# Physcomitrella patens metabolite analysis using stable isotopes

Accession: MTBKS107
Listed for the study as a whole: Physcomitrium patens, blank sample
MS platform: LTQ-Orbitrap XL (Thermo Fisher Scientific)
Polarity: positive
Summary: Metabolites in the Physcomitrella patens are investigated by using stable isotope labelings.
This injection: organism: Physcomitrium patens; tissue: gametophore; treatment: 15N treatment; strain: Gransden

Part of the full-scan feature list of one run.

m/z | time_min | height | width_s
452.213 | 23.92 | 2.9e5 | 29
1276.514 | 23.92 | 2.5e5 | 22
449.166 | 23.95 | 3.2e5 | 11
1279.519 | 23.95 | 2.2e5 | 19
507.330 | 23.95 | 1.6e5 | 19
639.302 | 23.95 | 1.5e5 | 17
1277.513 | 23.97 | 7.5e5 | 22
1087.418 | 23.97 | 1.7e5 | 17
447.186 | 23.97 | 1.6e5 | 9
656.286 | 24.00 | 8.1e5 | 25
652.298 | 24.00 | 3.4e5 | 26
684.317 | 24.00 | 2.5e5 | 25
555.244 | 24.00 | 2.1e5 | 9
339.129 | 24.00 | 1.7e5 | 8
347.093 | 24.00 | 1.5e5 | 28
367.606 | 24.00 | 1.5e5 | 22
639.239 | 24.02 | 2.4e5 | 9
412.218 | 24.02 | 2.0e5 | 9
305.136 | 24.02 | 1.8e5 | 9
395.191 | 24.05 | 8.9e5 | 12
377.181 | 24.05 | 3.4e5 | 12
1129.629 | 24.05 | 3.2e5 | 12
1128.830 | 24.05 | 2.1e5 | 15
429.212 | 24.05 | 1.7e5 | 11
1129.429 | 24.07 | 2.6e5 | 17
1128.630 | 24.07 | 1.5e5 | 17
267.159 | 24.07 | 1.5e5 | 8
657.233 | 24.07 | 1.4e5 | 11
1129.229 | 24.10 | 3.1e5 | 17
1129.030 | 24.10 | 2.9e5 | 12
521.202 | 24.10 | 2.9e5 | 9
335.113 | 24.13 | 5.9e5 | 9
351.201 | 24.13 | 5.0e5 | 120
505.197 | 24.13 | 4.7e5 | 9
231.050 | 24.13 | 3.2e5 | 16
1009.386 | 24.13 | 2.9e5 | 9
741.260 | 24.13 | 2.3e5 | 6
641.238 | 24.13 | 2.0e5 | 12
503.203 | 24.13 | 1.8e5 | 13
619.187 | 24.13 | 1.7e5 | 8
